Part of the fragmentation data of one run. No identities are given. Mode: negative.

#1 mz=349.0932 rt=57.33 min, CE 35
# over 30%
119.0152 144.9735 163.0215
# up to 10%
116.9972 120.9955 160.0221 161.0055 185.1398 187.1403 203.0746 217.1295 226.9629 228.9993 289.1298 305.1075 307.1396 331.1276

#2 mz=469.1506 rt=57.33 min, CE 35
# over 30%
145.0430 163.0420 349.0842
# up to 10%
184.8817 187.0564 203.1754 244.9874 261.0447 307.1877 325.1562 389.2994 409.2771 425.1851 441.3917 451.2169

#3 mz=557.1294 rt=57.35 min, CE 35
# over 30%
513.1494
# up to 10%
349.2222 471.2103

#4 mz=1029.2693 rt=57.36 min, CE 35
# over 30%
985.1793
# 10 to 30%
471.1918 941.3158
# up to 10%
470.5729 471.8862 496.4144 545.2828 721.2512 763.8021 777.8401 796.2444 824.4979 825.9207 839.4286 863.4365 864.9087 866.1638 1010.5182

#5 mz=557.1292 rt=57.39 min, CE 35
# over 30%
513.1269
# up to 10%
349.2267 471.2265

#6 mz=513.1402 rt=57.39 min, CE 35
# over 30%
163.0765 349.1030 469.2937
# up to 10%
145.0939 187.0434 325.2858 367.1752 495.3491

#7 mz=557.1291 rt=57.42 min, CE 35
# over 30%
513.1044
# up to 10%
349.2325 471.2866

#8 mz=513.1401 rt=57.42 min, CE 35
# over 30%
163.0729 349.1201 469.1263
# up to 10%
187.0697 325.1780 367.1259 409.1085 495.1066

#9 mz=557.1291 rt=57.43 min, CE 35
# over 30%
513.1132
# up to 10%
349.1415 471.1755 514.1038

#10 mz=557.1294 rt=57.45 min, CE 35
# over 30%
513.1279
# up to 10%
349.2289 471.1286 514.1674

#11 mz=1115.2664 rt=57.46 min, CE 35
# over 30%
476.3423 692.9987 923.2152 966.2499 1027.1926 1071.0457 1096.3538
# 10 to 30%
449.3864 545.4181 606.9148 617.1191 655.2630 939.7152 953.3389 984.7002 993.3606 1054.8750

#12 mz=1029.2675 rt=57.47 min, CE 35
# over 30%
986.1619
# up to 10%
569.3388 619.0165 660.1838 680.4543 735.4161 853.4447 868.0372 907.3066 968.1407 985.4642 1011.9321

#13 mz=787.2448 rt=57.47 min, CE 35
# over 30%
587.1316
# up to 10%
269.0873 473.2413 517.3192 605.1146 727.2596 745.1862

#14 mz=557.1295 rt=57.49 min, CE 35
# over 30%
513.1268
# up to 10%
349.2787 471.1531 513.9888

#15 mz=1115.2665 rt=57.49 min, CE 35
# over 30%
1027.1787 1070.8208 1096.5342
# 10 to 30%
646.9343 805.2123 939.3678 985.1179 989.9050 1029.4465 1071.4609
# up to 10%
363.9573 440.5389 891.1927 937.6034 951.1580 1017.4728 1043.1086 1097.2419

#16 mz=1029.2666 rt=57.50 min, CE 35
# over 30%
986.1342
# up to 10%
348.9397 614.1151 824.5486 856.4542 940.6888 1010.0745 1012.6663

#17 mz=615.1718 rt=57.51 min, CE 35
# over 30%
428.2458 469.1917 470.2288 471.2028 472.1545
# 10 to 30%
307.1585 427.1840 451.1409 452.2958 510.3688 514.1821 554.1513 570.0235
# up to 10%
308.1749 325.2766 426.1937 513.3981 572.1435

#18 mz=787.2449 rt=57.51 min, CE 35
# over 30%
587.1661
# up to 10%
269.0801 473.2495 517.2164 605.1656 727.2334 745.2668

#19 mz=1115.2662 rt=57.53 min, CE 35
# over 30%
1027.0164 1070.8135
# up to 10%
546.1820 658.6378 758.6755 842.5585 872.8848 911.3196 982.9269 984.1118 984.9441 993.0680 1027.7356 1071.6072 1085.4385 1096.6296 1097.3480 1100.4941

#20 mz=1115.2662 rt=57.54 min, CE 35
# over 30%
1028.1150
# 10 to 30%
1071.6567 1072.3630
# up to 10%
549.6215 710.5115 787.5378 813.4464 862.6670 922.7032 950.2059 978.6731 981.0044 986.3014 987.3293 1030.0593 1065.4714 1087.5049 1097.9823

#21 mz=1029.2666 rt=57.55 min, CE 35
# over 30%
986.2057
# 10 to 30%
985.5627
# up to 10%
822.0000 984.1241 1001.6892 1012.3582

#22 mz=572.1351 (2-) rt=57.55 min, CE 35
# over 30%
471.1726 605.1779
# 10 to 30%
539.0277 587.2502 606.2682 673.0347
# up to 10%
269.1545 307.0554 427.2396 472.2256 473.1723 495.0701 527.1802 540.2281 551.0955 629.2231 631.1782 981.1155

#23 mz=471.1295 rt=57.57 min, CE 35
# over 30%
162.9678 307.1075 325.1851 427.1697
# up to 10%
145.0552 289.1884 453.2688

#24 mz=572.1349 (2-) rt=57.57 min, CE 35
# over 30%
471.1694 605.1710
# 10 to 30%
539.0261 587.2859 673.0135
# up to 10%
269.1200 307.2396 427.2003 472.1547 473.2546 495.1605 513.2225 527.1912 551.3256 606.2942 629.1630 631.2289 981.0044

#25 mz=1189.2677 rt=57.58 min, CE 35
# over 30%
1145.0746
# up to 10%
471.3197 539.4377

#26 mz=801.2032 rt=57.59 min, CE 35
# over 30%
771.1584 783.2300
# 10 to 30%
665.1982
# up to 10%
285.1952 365.3235 483.1929 515.2341

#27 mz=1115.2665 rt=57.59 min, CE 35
# over 30%
1027.9763 1071.6807
# up to 10%
388.3411 608.7162 822.0349 864.1522 890.5360 935.6353 943.4822 949.1941 956.4229 985.9954 1028.6938 1029.8459 1034.4238 1054.3113 1072.4221 1097.5410

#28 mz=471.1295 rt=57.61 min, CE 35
# over 30%
163.0457 307.1384 325.1964
# 10 to 30%
427.1777
# up to 10%
145.0542 289.0994 350.2856

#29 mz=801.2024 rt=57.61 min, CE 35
# over 30%
771.1398 783.1761
# 10 to 30%
665.2103
# up to 10%
285.1363 365.2774 483.1658 515.2350 783.7846

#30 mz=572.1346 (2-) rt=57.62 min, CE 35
# over 30%
471.1259 605.1406
# 10 to 30%
539.0479 587.1083 606.1939 673.0893
# up to 10%
269.1339 307.1462 427.2019 472.1953 473.2287 495.1989 540.0280 551.1849 629.2491 631.1078 674.0894 981.0718

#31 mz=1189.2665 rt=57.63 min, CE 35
# over 30%
1145.0712
# up to 10%
471.1772

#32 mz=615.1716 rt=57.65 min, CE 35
# over 30%
427.1891 469.1931 471.1439
# 10 to 30%
307.1524 349.2275 425.2868 451.1346 509.2349 513.0530 553.1469
# up to 10%
305.0762 325.1494 367.1666 389.2675 543.2846 555.1506 571.1545 596.9682

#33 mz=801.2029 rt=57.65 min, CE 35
# over 30%
771.1705 783.1406
# 10 to 30%
665.1629
# up to 10%
285.1242 365.2347 483.1822 515.2414

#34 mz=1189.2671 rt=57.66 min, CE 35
# over 30%
1145.0698

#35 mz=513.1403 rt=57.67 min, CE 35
# over 30%
162.9943 349.1033 350.0627 470.1769
# 10 to 30%
164.0493
# up to 10%
144.9898 187.0881 269.2643 325.0670 326.2205 367.2200 368.2158 410.4003 411.1259 469.1649 492.1584 496.2590

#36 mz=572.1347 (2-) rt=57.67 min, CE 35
# over 30%
471.1407 605.1967
# 10 to 30%
472.1732 539.0820 587.1841 606.2199 629.2084 673.0931
# up to 10%
269.1036 473.2367 495.1368 540.0872 551.3305 588.2485 630.3957 631.1553 674.1708 980.9258

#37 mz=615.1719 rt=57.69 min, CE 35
# over 30%
427.2340 469.1418 471.1201
# 10 to 30%
307.1406 425.0806 451.1253 509.2567 513.1321 553.2722
# up to 10%
305.2110 325.2002 349.1934 366.9838 389.2069 521.2069 542.8973 555.1371 571.1529

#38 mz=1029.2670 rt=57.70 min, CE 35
# over 30%
985.1021
# up to 10%
659.2247 943.4949

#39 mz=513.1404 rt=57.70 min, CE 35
# over 30%
162.9786 349.1353 350.1366 470.2483
# 10 to 30%
164.0663 469.1760
# up to 10%
145.0892 187.1841 188.1034 269.1884 308.0313 309.2445 325.1838 326.2247 367.0023 367.9725 411.3441

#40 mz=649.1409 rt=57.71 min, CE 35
# over 30%
605.2991
# 10 to 30%
547.2906 604.6591 631.0692
# up to 10%
271.1259 313.0231 417.1867 545.4601 546.3755 562.9393 586.5306 587.4823 588.2490 589.3492 611.1295 617.2064 626.8234 630.1866

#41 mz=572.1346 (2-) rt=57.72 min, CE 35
# over 30%
471.1772 605.1841
# 10 to 30%
472.1082 539.0641 587.1657 606.1480 673.1202
# up to 10%
269.1362 427.1768 473.2615 495.1689 540.0638 551.1699 588.2746 629.2023 631.1405 674.0550 981.0889

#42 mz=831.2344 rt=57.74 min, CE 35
# over 30%
787.2747
# up to 10%
654.4942 655.3745 745.1546 784.9118 812.2986 813.4045

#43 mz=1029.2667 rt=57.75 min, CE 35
# over 30%
985.0773

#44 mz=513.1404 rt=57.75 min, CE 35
# over 30%
162.9546 349.1297 350.2125 470.1658
# 10 to 30%
164.0340 469.1913
# up to 10%
187.1551 188.1633 325.1094 326.2087 367.2445 368.2603 470.8974 491.9069 495.4891 496.3061

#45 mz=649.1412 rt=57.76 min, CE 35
# over 30%
605.1111
# up to 10%
270.9999 275.1109 414.8987 417.1890 487.4271 546.3718 547.2028 563.0553 572.5992 588.2515 589.2939 606.0438 611.1124 613.0938 617.0715 631.1701 639.4684

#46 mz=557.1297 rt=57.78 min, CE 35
# over 30%
513.2180
# up to 10%
349.2107 471.2355

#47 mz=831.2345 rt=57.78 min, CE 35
# over 30%
787.1755
# up to 10%
607.1884 654.4441 801.2608 812.7016 813.6096

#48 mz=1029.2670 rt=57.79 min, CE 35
# over 30%
985.1338
# up to 10%
821.0963 853.3427 917.4520

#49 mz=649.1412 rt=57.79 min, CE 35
# over 30%
604.7607 605.3726
# 10 to 30%
547.1698
# up to 10%
271.1191 275.0871 415.2844 417.2271 545.0215 546.1876 562.9527 565.3801 587.4044 588.3716 602.6877 616.3254 619.4423 630.1749 631.2707

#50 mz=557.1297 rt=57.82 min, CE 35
# over 30%
513.1512
# up to 10%
349.2100 471.2536

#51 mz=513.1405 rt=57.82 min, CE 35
# over 30%
163.0571 349.1447 469.1440
# up to 10%
145.1185 187.0169 229.1049 325.2336 367.2151 409.4197 495.1295

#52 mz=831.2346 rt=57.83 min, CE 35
# over 30%
787.1711
# up to 10%
391.4777 573.2184 587.0218 607.3544 653.5736 654.4599 655.4596 809.0417 812.2576 813.3205

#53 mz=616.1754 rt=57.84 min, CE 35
# over 30%
428.1840 469.1938 470.1710 472.2418
# 10 to 30%
307.0803 308.1810 427.2656 452.1763 471.1721 510.3016 514.2272 554.2439 572.1717
# up to 10%
325.0613 425.2645 426.3543 451.1661 513.3719

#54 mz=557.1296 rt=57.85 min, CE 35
# over 30%
513.1124
# up to 10%
349.2075 471.1282 535.0554

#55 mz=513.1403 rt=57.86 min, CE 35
# over 30%
163.0897 349.0983 469.1447
# up to 10%
145.0879 186.9948 307.1125 325.1411 367.1185 495.2696

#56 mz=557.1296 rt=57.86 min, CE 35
# over 30%
513.1232
# up to 10%
349.2128 471.1143 514.0703

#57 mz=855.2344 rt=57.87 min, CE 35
# over 30%
811.1084
# 10 to 30%
587.2035
# up to 10%
605.2443 610.9557 631.1272 641.7957 649.4007 673.3891 682.6059 691.2515 764.9829 765.5917 767.1993 769.0336 805.1756 807.0308 836.6727 837.2960

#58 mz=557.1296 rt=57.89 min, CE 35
# over 30%
513.1155
# 10 to 30%
514.1752
# up to 10%
349.2038 471.1409

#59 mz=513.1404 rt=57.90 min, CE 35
# over 30%
162.9685 349.1293 469.2015
# up to 10%
187.1132 325.1818 367.1190 495.2369

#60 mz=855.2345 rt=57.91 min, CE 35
# over 30%
811.1204
# up to 10%
481.3973 545.2367 587.1783 605.2531 711.1921 732.2537 767.0858 769.1585 779.4550 825.4825 836.3330 837.1527

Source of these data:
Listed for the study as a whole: Petroselinum crispum, blank sample
Mass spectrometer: LTQ-FT (Thermo Fisher Scientific)
Run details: tissue: shoot; treatment: greenhouse grown, 15N labeled; cultivar: Paramount; organism: Petroselinum crispum
Title: LC-MS analysis of parsley
